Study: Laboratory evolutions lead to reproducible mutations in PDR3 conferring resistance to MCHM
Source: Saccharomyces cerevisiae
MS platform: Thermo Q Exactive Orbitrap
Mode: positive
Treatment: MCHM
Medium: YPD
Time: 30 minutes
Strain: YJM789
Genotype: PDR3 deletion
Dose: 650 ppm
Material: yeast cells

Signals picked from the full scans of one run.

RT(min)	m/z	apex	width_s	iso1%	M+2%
0.97	141.066	1.1e5	8	-	-
0.97	453.168	8.5e4	14	-	-
0.97	380.228	8.4e4	10	-	-
0.97	153.114	8.0e4	6	-	-
0.99	217.082	7.1e5	4	-	-
0.99	277.104	3.6e5	6	-	-
0.99	186.088	3.1e5	4	-	-
0.99	169.061	2.7e5	5	-	-
0.99	299.085	1.9e5	5	-	-
0.99	493.229	1.8e5	8	-	-
0.99	261.046	1.8e5	3	-	-
0.99	239.225	1.1e5	10	-	-
0.99	171.113	1.1e5	13	-	-
0.99	392.228	8.7e4	10	-	-
0.99	244.191	8.2e4	6	-	-
1.00	175.087	7.1e5	4	-	-
1.00	154.087	5.0e5	8	-	-
1.00	80.949	4.0e5	22	-	-
1.00	216.098	3.4e5	4	-	-
1.00	106.040	9.1e4	10	-	-
1.01	58.066	2.4e6	2	-	-
1.01	196.097	1.4e6	5	10	-
1.01	440.214	4.1e5	6	-	-
1.01	112.520	1.7e5	8	-	-
1.01	168.102	1.5e5	6	-	-
1.01	149.071	1.0e5	6	-	-
1.01	222.113	9.0e4	3	-	-
1.01	254.160	8.8e4	6	-	-
1.03	59.074	1.6e6	3	-	-
1.03	313.176	5.4e5	3	-	-
1.03	245.161	4.4e5	4	-	-
1.03	360.192	4.1e5	4	-	-
1.03	199.087	2.2e5	3	-	-
1.03	284.080	2.2e5	10	-	-
1.03	184.108	2.1e5	3	-	-
1.03	127.087	1.9e5	10	-	-
1.03	321.202	1.6e5	7	-	-
1.03	174.957	1.5e5	18	-	-
1.03	198.186	1.1e5	26	-	-
1.03	191.176	1.1e5	5	-	-
1.03	166.098	1.0e5	6	-	-
1.03	556.442	8.1e4	9	-	-
1.04	219.207	7.8e5	5	-	-
1.04	537.169	5.3e5	3	-	-
1.04	138.043	3.5e5	4	-	-
1.04	263.197	3.2e5	3	-	-
1.04	332.097	3.0e5	4	-	-
1.04	174.113	2.6e5	7	-	-
1.04	408.149	2.5e5	4	-	-
1.04	273.121	2.5e5	11	-	-
1.04	236.163	2.3e5	6	-	-
1.04	388.254	2.0e5	26	-	-
1.04	270.085	1.9e5	4	-	-
1.04	198.027	1.8e5	4	-	-
1.04	252.007	1.7e5	5	-	-
1.04	218.979	1.2e5	6	-	-
1.04	104.071	1.1e5	5	-	-
1.04	69.046	9.6e4	8	-	-
1.04	97.065	8.6e4	15	-	-
1.05	90.508	7.1e5	22	-	-
1.05	245.077	7.1e5	5	-	-
1.05	455.214	4.9e5	6	27	-
1.05	307.044	4.0e5	6	-	-
1.05	346.234	4.0e5	3	-	-
1.05	215.984	2.0e5	18	-	-
1.05	133.033	1.8e5	16	-	-
1.05	428.178	1.4e5	3	-	-
1.05	79.030	1.1e5	16	-	-
1.05	89.080	9.5e4	7	-	-
1.05	149.024	8.5e4	10	-	-
1.07	84.064	2.3e6	10	-	-
1.07	81.045	1.7e6	34	-	-
1.07	111.522	5.3e5	19	-	-
1.07	74.072	5.0e5	17	-	-
1.07	191.150	4.1e5	4	-	-
1.07	209.059	3.0e5	4	-	-
1.07	454.229	1.8e5	5	-	-
1.07	121.975	1.7e5	18	-	-
1.07	176.140	1.4e5	6	-	-
1.07	120.102	1.2e5	9	-	-
1.07	477.195	1.2e5	4	-	-
1.07	388.394	1.0e5	12	-	-
1.07	401.266	1.0e5	6	-	-
1.07	399.308	1.0e5	4	-	-
1.07	314.092	1.0e5	3	-	-
1.07	542.353	9.3e4	6	-	-
1.08	355.161	9.3e5	5	-	-
1.08	226.012	6.9e5	25	-	-
1.08	406.172	5.7e5	5	-	-
1.08	158.040	3.3e5	14	-	-
1.08	263.088	2.6e5	4	-	-
1.08	328.151	2.4e5	4	-	-
1.08	319.114	2.3e5	4	-	-
1.08	407.239	1.6e5	5	-	-
1.08	192.033	1.6e5	3	-	-
1.08	236.998	1.5e5	13	-	-
1.08	498.328	1.2e5	10	-	-
1.08	217.980	1.1e5	14	-	-
1.08	443.298	8.5e4	4	-	-
1.09	254.077	9.5e5	4	-	-
1.09	181.015	3.5e5	22	-	-
1.09	176.067	3.2e5	3	-	-
1.09	237.087	2.7e5	4	-	-
1.09	318.300	2.5e5	4	-	-
1.09	550.251	2.1e5	4	-	-
1.09	133.061	1.6e5	8	-	-
1.09	375.345	1.1e5	12	-	-
1.09	364.233	9.1e4	6	-	-
1.11	186.981	8.5e5	21	-	-
1.11	138.097	7.6e5	4	-	-
1.11	121.070	7.3e5	4	-	-
1.11	139.988	6.5e5	22	-	-
1.11	138.086	6.3e5	7	-	-
1.11	57.046	5.5e5	11	-	-
1.11	138.096	5.3e5	4	-	-
1.11	121.069	4.7e5	4	-	-
1.11	139.089	3.7e5	4	-	-
1.11	77.039	3.6e5	4	-	-
1.11	133.530	2.9e5	14	-	-
1.11	228.008	2.7e5	23	-	-
1.11	279.192	2.6e5	8	-	-
1.11	141.984	2.6e5	16	-	-
1.11	121.084	1.6e5	3	-	-
1.11	409.183	9.9e4	12	-	-
1.12	132.532	1.9e6	17	-	-
1.12	184.986	1.9e6	26	-	-
1.12	263.139	1.6e6	3	14	-
1.12	377.145	1.2e6	4	-	-
1.12	121.061	7.6e5	4	-	-
1.12	91.006	7.5e5	19	-	-
1.12	100.012	7.1e5	26	-	-
1.12	121.061	5.1e5	6	-	-
1.12	121.059	2.9e5	4	-	-
1.12	121.046	2.7e5	4	-	-
1.12	110.522	2.6e5	6	-	-
1.12	230.114	2.6e5	3	-	-
1.12	399.127	1.9e5	3	-	-
1.12	261.090	1.5e5	3	-	-
1.12	114.017	1.5e5	8	-	-
1.12	140.996	1.4e5	12	-	-
1.12	188.979	1.3e5	13	-	-
1.12	207.160	1.2e5	27	-	-
1.12	182.023	1.1e5	15	-	-
1.12	143.959	1.1e5	6	-	-
1.12	158.191	1.0e5	15	-	-
1.13	298.115	2.4e6	3	-	-
1.13	152.057	1.3e6	4	-	-
1.13	65.020	7.6e5	47	-	-
1.13	132.035	5.1e5	18	-	-
1.13	320.097	4.0e5	3	-	-
1.13	230.077	2.6e5	4	-	-
1.13	207.018	1.3e5	15	-	-
1.13	157.109	1.1e5	14	-	-
1.13	314.342	1.1e5	16	-	-
1.15	393.223	3.8e5	5	-	-
1.15	132.033	3.4e5	18	-	-
1.15	91.505	2.8e5	17	-	-
1.15	469.204	1.9e5	10	-	-
1.15	323.091	1.6e5	6	-	-
1.15	131.163	1.3e5	13	-	-
1.16	120.026	2.1e5	12	-	-
1.16	99.513	1.1e5	14	-	-
1.16	326.254	1.1e5	6	-	-
1.16	168.102	1.0e5	5	-	-
1.16	432.281	8.2e4	6	-	-
1.16	376.357	8.0e4	8	-	-
1.17	258.109	1.9e6	3	-	-
1.17	74.061	1.6e6	7	-	-
1.17	118.083	1.5e6	5	-	-
1.17	264.108	1.0e6	3	-	-
1.17	285.083	5.3e5	3	-	-
1.17	277.086	3.7e5	3	-	-
1.17	223.989	2.8e5	23	-	-
1.17	280.091	2.5e5	3	-	-
1.17	140.986	1.6e5	18	-	-
1.17	83.071	1.6e5	18	-	-
1.17	183.010	1.0e5	16	-	-
1.19	245.077	1.4e6	3	-	-
1.19	314.085	9.6e5	5	-	-
1.19	244.093	8.4e5	6	-	-
1.19	216.981	3.8e5	20	-	-
1.19	336.067	3.3e5	5	-	-
1.19	379.208	3.0e5	3	-	-
1.19	359.156	2.9e5	3	-	-
1.19	256.082	2.6e5	5	-	-
1.19	238.071	2.3e5	3	-	-
1.19	302.196	2.2e5	6	-	-
1.19	64.018	1.6e5	8	-	-
1.19	189.980	1.5e5	15	-	-
1.19	172.976	1.5e5	21	-	-
1.19	262.180	1.3e5	16	-	-
1.19	218.979	1.3e5	6	-	-
1.19	358.368	1.2e5	13	-	-
1.19	147.077	1.1e5	3	-	-
1.19	271.152	7.9e4	4	-	-
1.20	175.087	1.3e6	10	9	-
1.20	145.170	7.7e5	29	-	-
1.20	211.144	3.7e5	18	-	-
1.20	138.078	3.0e5	11	-	-
1.20	176.128	2.6e5	9	-	-
1.20	305.137	2.4e5	10	-	-
1.20	289.163	2.3e5	14	-	-
1.20	175.955	2.0e5	18	-	-
1.20	61.049	1.7e5	16	-	-
1.20	328.321	1.6e5	14	-	-
1.20	156.113	1.5e5	14	-	-
1.20	318.279	1.3e5	6	-	-
1.20	144.957	1.3e5	16	-	-
1.20	134.081	1.2e5	10	-	-
1.20	129.103	1.1e5	10	-	-
1.20	186.987	1.0e5	14	-	-
1.20	208.016	9.7e4	7	-	-
1.21	70.066	7.5e5	7	-	-
1.21	241.101	1.8e5	10	-	-
1.21	130.065	1.2e5	26	-	-
1.21	272.259	1.1e5	18	-	-
1.21	143.118	9.1e4	6	-	-
1.23	384.115	1.6e6	3	-	-
1.23	138.055	8.2e5	6	-	-
1.23	201.984	1.9e5	6	-	-
1.23	128.144	1.5e5	14	-	-
1.23	299.160	1.4e5	10	-	-
1.23	344.316	1.4e5	18	-	-
1.23	120.102	1.3e5	6	-	-
1.24	185.984	1.8e6	18	-	-
1.24	182.082	8.1e5	7	-	-
1.24	340.261	6.1e5	33	-	-
1.24	91.055	5.5e5	8	-	-
1.24	198.160	3.0e5	10	-	-
1.24	125.071	2.7e5	11	-	-
1.24	259.165	1.6e5	4	-	-
1.24	246.207	1.5e5	7	-	-
1.24	182.191	1.1e5	13	-	-
1.24	246.243	1.1e5	14	-	-
1.25	118.066	2.3e6	6	10	-
1.25	93.071	1.0e6	7	-	-
1.25	103.055	9.4e5	7	-	-
1.25	179.118	7.0e5	7	-	-
1.25	279.171	6.6e5	5	-	-
1.25	216.098	4.4e5	3	-	-
1.25	552.297	4.3e5	6	39	-
1.25	150.078	4.1e5	4	-	-
1.25	252.109	4.1e5	4	-	-
1.25	494.324	2.8e5	6	-	-
1.25	117.139	2.4e5	22	-	-
1.25	404.256	1.8e5	7	-	-
1.25	330.337	1.7e5	20	-	-
1.25	212.103	1.5e5	6	-	-
1.25	116.144	1.3e5	14	-	-
1.25	444.259	1.1e5	4	-	-
1.27	90.977	3.4e5	15	-	-
1.27	227.010	3.3e5	20	-	-
1.27	307.123	2.7e5	9	-	-
1.27	372.347	2.2e5	17	-	-
1.27	365.192	2.2e5	4	-	-
1.27	106.951	2.1e5	18	-	-
1.27	61.042	2.0e5	5	-	-
1.27	199.108	2.0e5	14	-	-
1.27	84.045	1.7e5	22	-	-
1.27	75.094	1.4e5	8	-	-
1.27	156.077	1.4e5	16	-	-
1.27	111.092	1.3e5	14	-	-
1.27	199.181	1.3e5	28	-	-
1.27	277.105	1.1e5	5	-	-
1.27	233.079	1.1e5	6	-	-
1.27	153.114	1.1e5	16	-	-
1.27	57.071	9.7e4	12	-	-
1.28	70.066	1.5e6	6	-	-
1.28	274.104	1.2e6	3	-	-
1.28	126.055	1.2e6	6	-	-
1.28	302.099	6.5e5	4	-	-
1.28	145.109	3.6e5	30	-	-
1.28	191.085	2.0e5	6	-	-
1.28	286.176	1.9e5	4	-	-
1.28	129.066	1.5e5	10	-	-
1.28	141.959	1.5e5	13	-	-
1.28	169.170	1.4e5	7	-	-
1.28	200.086	1.3e5	4	-	-
1.28	195.161	1.1e5	9	-	-
1.29	119.090	2.2e6	7	-	-
1.29	149.071	4.6e5	6	-	-
1.29	255.171	3.5e5	9	-	-
1.29	139.123	2.2e5	14	-	-
1.29	131.095	2.1e5	6	-	-
1.29	224.012	1.9e5	13	-	-
1.29	289.154	1.7e5	17	-	-
1.29	275.258	1.6e5	14	-	-
1.29	141.139	1.2e5	5	-	-
1.29	544.301	1.1e5	3	-	-
1.31	100.113	2.0e6	5	8	-
1.31	470.225	1.8e6	4	-	-
1.31	171.186	1.1e6	8	12	-
1.31	262.098	6.3e5	6	16	-
1.31	229.094	3.6e5	3	-	-
1.31	262.038	2.9e5	5	-	-
1.31	525.267	1.6e5	4	-	-
1.31	147.077	9.3e4	4	-	-
1.32	74.061	2.4e6	19	-	-
1.32	371.157	1.3e6	4	-	-
1.32	118.123	1.1e6	18	-	-
1.32	145.076	6.3e5	4	-	-
1.32	228.129	4.6e5	4	-	-
1.32	241.155	2.6e5	10	-	-
1.32	264.113	2.5e5	10	-	-
1.32	160.097	2.1e5	11	-	-
1.32	137.071	1.9e5	10	-	-
1.32	102.056	1.8e5	23	-	-
1.32	302.150	1.8e5	3	-	-
1.32	157.989	1.4e5	18	-	-
1.32	86.061	1.3e5	29	-	-
1.32	185.165	1.1e5	5	-	-
1.33	118.081	1.8e6	6	-	-
1.33	59.074	8.5e5	2	-	-
1.33	127.098	6.2e5	12	-	-
1.33	194.118	4.6e5	9	-	-
1.33	393.138	3.4e5	3	-	-
1.33	159.025	3.1e5	6	-	-
1.33	326.208	2.2e5	4	-	-
1.33	126.067	2.1e5	6	-	-
1.33	113.035	1.3e5	7	-	-
1.33	149.024	1.1e5	12	-	-
1.35	134.045	9.9e5	22	-	-
1.35	302.171	9.7e5	3	-	-
1.35	307.033	8.7e5	4	-	-
1.35	148.061	7.9e5	26	-	-
1.35	98.985	6.8e5	22	-	-
1.35	113.518	6.3e5	14	-	-
1.35	110.522	5.5e5	15	-	-
1.35	395.203	5.2e5	3	-	-
1.35	109.023	4.2e5	14	-	-
1.35	385.183	4.1e5	3	-	-
1.35	183.087	3.6e5	4	-	-
1.35	160.525	2.5e5	10	-	-
1.35	181.038	1.9e5	6	-	-
1.35	156.991	1.7e5	22	-	-
1.36	263.139	2.1e6	4	-	-
1.36	279.171	1.1e6	3	-	-
1.36	89.507	6.7e5	17	-	-
1.36	381.187	6.3e5	3	-	-
1.36	289.140	5.6e5	4	-	-
1.36	98.513	5.1e5	14	-	-
1.36	130.534	4.9e5	14	-	-
1.36	180.539	4.3e5	7	-	-
1.36	181.095	4.0e5	6	-	-
1.36	141.066	2.6e5	5	-	-
1.36	213.983	2.0e5	16	-	-
1.36	173.092	2.0e5	7	-	-
1.36	172.957	1.9e5	19	-	-
1.36	170.533	1.9e5	3	-	-
1.37	244.177	8.8e5	5	-	-
1.37	384.224	8.8e5	6	-	-
1.37	83.059	8.0e5	15	-	-
1.37	743.171	4.4e5	9	-	-
1.37	114.517	3.3e5	14	-	-
1.37	85.068	1.3e5	10	-	-
1.39	152.057	2.2e6	2	-	-
1.39	319.060	1.6e6	3	-	-
1.39	229.166	1.5e6	6	14	-
1.39	133.099	1.1e6	3	-	-
1.39	219.207	7.5e5	3	-	-
1.39	274.140	5.5e5	5	-	-
1.39	221.186	5.1e5	9	-	-
1.39	279.192	4.9e5	2	-	-
1.39	299.160	4.7e5	2	-	-
1.39	177.135	4.4e5	7	-	-
1.39	232.143	4.4e5	5	-	-
1.39	245.161	2.6e5	2	-	-
1.39	258.145	2.5e5	3	-	-
1.39	112.520	1.6e5	9	-	-
1.40	265.155	2.2e6	2	-	-
1.40	306.081	1.8e6	4	-	-
1.40	158.060	5.2e5	9	-	-
1.40	638.314	5.0e5	3	-	-
1.40	318.181	4.7e5	3	-	-
1.40	218.103	4.3e5	5	-	-
1.40	743.221	2.9e5	6	-	-
1.40	171.077	2.4e5	4	-	-
1.40	186.087	1.9e5	3	-	-
1.40	59.069	1.7e5	4	-	-
1.41	499.215	2.4e6	3	-	-
1.41	322.055	1.3e6	3	-	-
1.41	103.055	1.2e6	2	-	-
1.41	325.113	7.0e5	3	-	-
1.41	76.040	6.6e5	35	-	-
1.41	190.107	4.8e5	3	-	-
1.41	154.990	3.9e5	13	-	-
1.41	155.082	3.9e5	22	-	-
1.41	219.077	3.7e5	4	-	-
1.43	144.066	1.9e6	8	-	-
1.43	86.072	1.1e6	5	-	-
1.43	204.087	1.0e6	6	-	-
1.43	145.050	8.4e5	6	-	-
1.43	85.029	4.8e5	3	-	-
1.43	125.082	4.1e5	7	-	-
1.43	181.109	3.7e5	8	-	-
1.44	228.122	1.3e6	3	-	-
1.44	77.039	1.2e6	4	-	-
1.44	107.050	1.2e6	3	-	-
1.44	57.022	9.6e5	3	-	-
1.44	175.087	9.3e5	4	-	-
